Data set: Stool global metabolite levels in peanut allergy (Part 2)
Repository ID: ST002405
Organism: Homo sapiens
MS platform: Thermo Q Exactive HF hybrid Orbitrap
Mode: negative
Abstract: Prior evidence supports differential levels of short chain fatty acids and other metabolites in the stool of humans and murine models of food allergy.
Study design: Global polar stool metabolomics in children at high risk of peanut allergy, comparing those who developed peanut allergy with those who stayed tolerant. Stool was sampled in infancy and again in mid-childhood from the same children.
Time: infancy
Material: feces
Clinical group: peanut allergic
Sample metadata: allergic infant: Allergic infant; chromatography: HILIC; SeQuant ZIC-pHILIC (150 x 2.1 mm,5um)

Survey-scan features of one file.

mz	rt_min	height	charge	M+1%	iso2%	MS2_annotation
91.0025	0.10	2.2e6	1	1	-
130.0864	0.12	4.7e6	1	2	-
88.0394	0.12	4.0e6	1	1	-
116.0707	0.12	3.5e6	1	1	-
100.9846	0.12	2.5e6	-	-	-
111.0190	0.12	2.3e6	1	2	3
84.0080	0.12	1.8e6	1	1	-
144.9747	0.12	1.6e6	-	-	-
176.0711	0.12	1.4e6	1	6	-
96.9687	0.12	1.3e6	-	-	-
125.0349	0.12	5.0e5	-	-	-
116.9276	0.12	4.8e5	-	-	-
255.2327	0.12	4.7e5	1	18	-
128.0345	0.12	4.6e5	-	-	-
161.0450	0.12	4.5e5	1	7	2
166.9567	0.12	4.5e5	-	-	-
80.0107	0.12	4.4e5	-	-	-
87.0441	0.14	1.8e6	1	2	2
73.0284	0.14	1.6e6	-	-	-
101.0597	0.14	1.5e6	-	-	-
114.0551	0.14	9.3e5	-	-	-
102.0550	0.14	7.7e5	-	-	-
157.1227	0.14	6.9e5	1	6	-
143.1070	0.14	6.5e5	1	8	-
115.0755	0.14	4.8e5	1	3	8
91.0210	0.26	2.6e6	1	2	2
233.1658	0.37	6.1e5	1	10	-
188.9389	2.09	4.4e5	-	-	-
146.9651	2.29	6.0e5	-	-	-
93.0335	2.47	4.1e5	1	2	-
94.9795	2.49	1.6e6	-	-	-
166.0537	2.49	5.5e5	-	-	-
465.3048	2.69	1.4e6	1	22	3
283.2645	2.82	5.2e6	1	16	1
311.1689	2.82	4.8e6	1	13	2
297.1532	2.82	3.7e6	1	12	3
325.1845	2.82	1.9e6	1	14	3	C18H29O3S-
219.1752	2.82	1.6e6	-	-	-
294.6196	2.82	1.2e6	2	22	-
288.1221	2.82	1.1e6	2	20	-
301.6274	2.82	8.4e5	2	23	-
287.1143	2.82	4.1e5	2	23	-
255.2331	2.84	7.9e6	1	15	1
281.2489	2.84	3.3e6	1	14	-
279.2333	2.84	2.0e6	1	13	-
411.1850	2.87	7.3e5	1	23	-
309.6250	2.87	6.4e5	2	30	-
295.1117	2.87	5.6e5	2	21	-
279.6145	2.92	2.1e6	2	19	-
293.0130	2.92	1.4e6	1	11	3
302.6172	2.92	8.4e5	2	26	-
241.2173	2.92	6.0e5	1	13	-
355.1671	2.92	5.1e5	2	34	-
513.2894	2.92	4.1e5	1	26	-
328.1624	2.95	3.5e6	2	28	-
418.1987	2.95	1.0e6	1	18	-	C21H28N3O6-
515.3051	2.95	8.7e5	1	30	2
296.1194	2.95	8.4e5	2	28	-
427.1797	2.95	7.2e5	1	20	4
293.1762	2.95	5.2e5	1	15	-
413.2005	2.95	4.6e5	1	21	-
257.1760	2.95	4.3e5	1	11	-
266.5886	2.95	3.9e5	2	23	-
238.0776	2.97	1.8e6	2	18	-
285.1440	2.97	4.2e5	-	-	-
226.1122	3.04	6.5e6	2	26	-
266.6067	3.04	1.9e6	-	-	-
299.1978	3.04	6.1e5	1	13	-
429.1954	3.07	6.4e5	1	20	-
225.1044	3.07	4.8e5	2	20	-
227.1199	3.07	4.3e5	2	31	-
246.0750	3.10	3.3e6	2	17	-
297.1274	3.10	1.4e6	2	19	-
531.3002	3.10	1.2e6	1	22	4
255.1333	3.10	7.8e5	2	25	-
307.1189	3.10	5.8e5	1	13	-
336.1596	3.10	5.1e5	2	34	-
213.0860	3.10	4.3e5	2	23	-
285.1823	3.12	2.3e6	1	9	-
345.1491	3.12	7.5e5	1	12	-
443.1745	3.17	7.9e5	1	20	4
243.9923	3.20	9.5e5	1	6	-
245.0672	3.20	5.6e5	2	16	-
305.1186	3.20	4.7e5	-	-	-
213.1041	3.22	1.1e6	2	18	-
274.6039	3.22	7.7e5	2	22	-
243.1150	3.22	5.5e5	2	23	-
275.1489	3.22	3.9e5	-	-	-
187.0883	3.25	9.5e5	2	12	-
271.1666	3.28	2.5e6	1	8	-
233.1018	3.28	1.3e6	-	-	-
228.0731	3.28	6.0e5	2	21	-
252.5727	3.30	8.3e6	2	21	-
287.6118	3.30	1.1e6	2	26	-
263.1305	3.30	7.4e5	2	21	-
445.1902	3.33	1.6e6	1	17	3
187.0066	3.33	1.5e6	1	6	-
245.5647	3.33	1.1e6	-	-	-
389.2083	3.36	1.4e6	1	18	3
250.0873	3.36	4.4e5	1	15	-
